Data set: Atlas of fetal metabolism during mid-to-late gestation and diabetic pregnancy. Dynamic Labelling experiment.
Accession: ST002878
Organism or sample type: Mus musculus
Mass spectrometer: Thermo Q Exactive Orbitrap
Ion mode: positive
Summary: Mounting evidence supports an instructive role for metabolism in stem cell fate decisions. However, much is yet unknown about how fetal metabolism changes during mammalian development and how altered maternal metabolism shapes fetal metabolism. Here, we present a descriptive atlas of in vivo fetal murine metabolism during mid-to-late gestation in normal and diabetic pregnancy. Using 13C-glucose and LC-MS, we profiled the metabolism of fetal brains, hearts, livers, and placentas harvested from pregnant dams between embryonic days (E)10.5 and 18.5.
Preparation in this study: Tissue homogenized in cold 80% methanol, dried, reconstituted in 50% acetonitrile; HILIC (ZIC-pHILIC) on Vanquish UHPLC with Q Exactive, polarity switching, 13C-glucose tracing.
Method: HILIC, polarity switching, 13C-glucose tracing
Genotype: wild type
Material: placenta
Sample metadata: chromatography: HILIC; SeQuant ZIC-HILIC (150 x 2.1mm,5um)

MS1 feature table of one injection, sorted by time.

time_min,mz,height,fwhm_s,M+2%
0.29,482.404,3.2e3,30,-
0.29,83.086,2.8e3,67,-
0.29,185.128,2.6e3,20,-
0.40,88.076,8.2e4,67,-
0.40,100.076,4.9e4,20,-
0.40,212.079,9.9e3,24,-
0.40,112.076,8.5e3,13,-
0.40,113.111,3.4e3,70,-
0.46,259.169,2.4e3,23,-
0.63,294.032,5.8e3,60,-
0.63,140.959,4.1e3,43,-
0.63,145.985,3.0e3,33,-
0.63,243.133,2.7e3,40,-
0.63,186.149,2.6e3,37,-
0.63,97.040,2.2e3,13,-
0.68,95.061,5.6e4,23,-
0.68,112.076,9.2e3,17,-
0.68,422.183,3.6e3,47,-
0.68,318.154,2.5e3,50,-
0.74,227.091,3.8e3,77,-
0.74,169.133,3.1e3,50,-
0.80,90.092,5.1e4,33,-
0.80,209.154,3.7e3,53,-
0.85,95.086,1.0e5,40,-
0.85,232.040,3.6e3,57,-
0.85,166.107,3.4e3,16,-
0.85,197.128,3.4e3,50,-
0.85,179.106,2.9e3,20,-
0.90,212.105,2.3e4,57,-
0.90,112.095,3.2e3,23,-
0.90,382.039,3.1e3,40,-
0.90,265.165,3.0e3,20,-
0.90,680.478,2.6e3,43,-
0.90,200.201,2.6e3,47,-
0.96,112.017,3.0e3,47,-
0.96,397.915,2.9e3,23,-
0.96,189.087,2.7e3,40,-
0.96,280.162,2.6e3,27,-
0.96,283.174,2.6e3,43,-
0.96,192.138,2.5e3,57,-
0.96,230.247,2.3e3,17,-
1.01,112.125,6.5e3,40,-
1.01,195.122,6.2e3,47,-
1.01,130.032,3.0e3,43,-
1.01,129.127,2.6e3,23,-
1.01,178.035,2.6e3,34,-
1.07,95.061,5.2e4,14,-
1.07,112.076,8.5e3,23,-
1.07,252.024,3.4e3,33,-
1.07,197.117,3.2e3,73,-
1.07,294.133,2.6e3,33,-
1.07,130.065,2.3e3,33,-
1.12,143.154,1.0e4,46,-
1.12,169.097,3.6e3,30,-
1.12,157.122,3.1e3,27,-
1.12,256.058,3.0e3,27,-
1.12,141.138,3.0e3,44,-
1.12,128.082,3.0e3,60,-
1.18,112.121,4.7e3,13,-
1.18,242.222,3.1e3,20,-
1.18,155.118,2.6e3,53,-
1.18,138.017,2.5e3,27,-
1.24,176.107,2.9e3,30,-
1.24,155.081,2.8e3,37,-
1.24,371.314,2.7e3,40,-
1.29,296.051,2.9e3,36,-
1.35,165.102,3.2e3,30,-
1.35,299.159,3.1e3,30,-
1.35,446.166,3.0e3,13,-
1.35,188.128,2.8e3,77,-
1.40,157.170,3.0e3,16,-
1.40,115.964,2.1e3,20,-
1.46,148.060,3.6e3,20,-
1.46,162.076,3.1e3,46,-
1.51,426.883,3.2e3,40,-
1.57,401.246,9.1e3,96,-
1.57,396.167,5.4e3,33,-
1.62,112.109,4.7e4,76,-
1.62,112.076,1.0e4,29,-
1.73,485.288,8.2e4,9,-
1.73,557.503,6.9e4,12,-
1.77,732.551,1.1e5,15,-
1.77,786.598,1.1e5,19,-
1.77,808.581,1.0e5,15,-
1.77,193.159,1.0e5,15,-
1.77,167.143,9.7e4,15,-
1.77,195.174,8.9e4,12,-
1.77,207.174,7.5e4,12,-
1.77,152.107,7.3e4,15,-
1.77,279.093,7.0e4,44,-
1.77,90.092,6.8e4,212,-
1.77,81.069,6.5e4,12,-
1.77,83.061,6.0e4,31,-
1.77,140.107,5.3e4,28,-
1.77,117.070,5.1e4,31,-
1.77,239.127,3.4e4,22,-
1.82,147.117,1.1e5,22,-
1.82,175.148,1.0e5,15,-
1.82,313.143,9.8e4,22,-
1.82,119.049,9.5e4,15,-
1.82,165.127,9.5e4,25,-
1.82,205.086,6.8e4,47,-
1.82,293.210,6.8e4,15,-
1.82,295.226,6.1e4,15,-
1.82,113.060,3.9e4,25,-
1.82,225.185,3.5e4,28,-
1.82,199.169,2.9e4,34,-
1.87,225.148,9.2e4,13,-
1.87,214.180,7.2e4,22,-
1.87,239.164,6.9e4,19,-
1.87,221.153,5.4e4,13,-
1.87,183.138,5.3e4,19,-
1.87,158.154,4.1e4,28,-
1.93,177.127,9.6e4,13,-
1.93,159.117,8.0e4,13,-
1.93,211.133,7.4e4,22,-
1.93,344.242,4.8e4,22,-
1.93,127.112,4.3e4,13,-
1.93,277.199,4.1e4,19,-
1.93,115.075,3.8e4,16,-
1.98,193.122,1.2e5,22,-
1.98,151.111,1.1e5,25,-
1.98,227.127,1.0e5,19,-
1.98,213.112,9.8e4,13,-
1.98,141.091,9.1e4,16,-
1.98,122.096,8.3e4,22,-
1.98,222.149,7.9e4,13,-
1.98,194.154,7.6e4,16,-
1.98,197.117,5.7e4,16,-
1.98,195.101,4.8e4,13,-
1.98,225.112,4.3e4,13,-
2.03,187.096,1.1e5,13,-
2.03,154.122,1.1e5,13,-
2.03,182.118,1.1e5,13,-
2.03,132.102,1.1e5,9,-
2.03,93.070,1.0e5,13,-
2.03,200.128,9.9e4,13,-
2.03,165.091,9.7e4,13,-
2.03,208.133,9.6e4,19,-
2.03,181.122,9.5e4,25,-
2.03,172.096,9.3e4,9,-
2.03,109.065,9.3e4,28,-
2.03,171.101,9.1e4,31,-
2.03,111.117,8.8e4,16,-
2.03,224.128,8.6e4,22,-
2.03,212.127,8.6e4,9,-
2.03,179.106,6.9e4,16,-
2.03,163.111,6.9e4,19,-
2.03,237.159,6.7e4,9,-
2.03,246.133,6.3e4,9,-
2.03,151.075,6.3e4,9,-
2.03,126.091,5.9e4,22,-
2.03,152.070,5.7e4,22,-
2.03,181.085,5.6e4,16,-
2.03,125.107,5.6e4,19,-
2.03,111.044,5.6e4,9,-
2.03,104.053,5.0e4,13,-
2.03,125.060,4.7e4,13,-
2.03,240.142,4.2e4,16,-
2.03,161.096,3.5e4,9,-
2.03,283.165,3.4e4,16,-
2.03,178.122,3.0e4,38,-
2.03,220.133,2.9e4,15,-
2.03,127.075,2.9e4,19,-
2.03,248.149,2.5e4,9,-
2.09,150.058,1.1e5,13,-
2.09,190.107,9.6e4,28,-
2.09,212.084,7.5e4,19,-
2.09,97.102,7.2e4,28,-
2.09,194.117,6.3e4,35,-
2.09,316.211,5.2e4,22,-
2.09,174.058,5.1e4,10,-
2.09,173.081,4.8e4,22,-
2.09,144.102,4.7e4,38,-
2.09,154.086,3.1e4,25,-
2.14,227.175,7.7e4,25,-
2.14,213.094,4.9e4,32,-
2.14,141.113,3.3e4,87,-
2.14,128.953,3.0e4,64,-
2.14,105.034,1.9e4,22,-
2.14,154.044,1.5e4,99,-
2.14,434.037,1.5e4,128,-
2.14,166.975,1.3e4,29,-
2.14,183.113,1.2e4,29,-
2.19,205.064,9.0e4,54,10
2.19,174.022,9.0e4,26,-
2.19,88.076,8.4e4,70,-
2.19,212.105,6.2e4,42,-
2.19,212.085,5.7e4,29,-
2.19,177.032,3.9e4,22,-
2.19,146.117,3.0e4,32,-
2.19,146.060,1.6e4,13,-
2.19,251.048,1.3e4,19,-
2.19,84.081,1.1e4,45,-
2.19,318.938,1.0e4,102,-
2.19,144.927,9.5e3,51,-
2.24,198.052,4.8e4,13,-
2.24,151.096,4.0e4,26,-
2.24,222.052,2.2e4,13,-
2.30,190.050,6.0e4,32,-
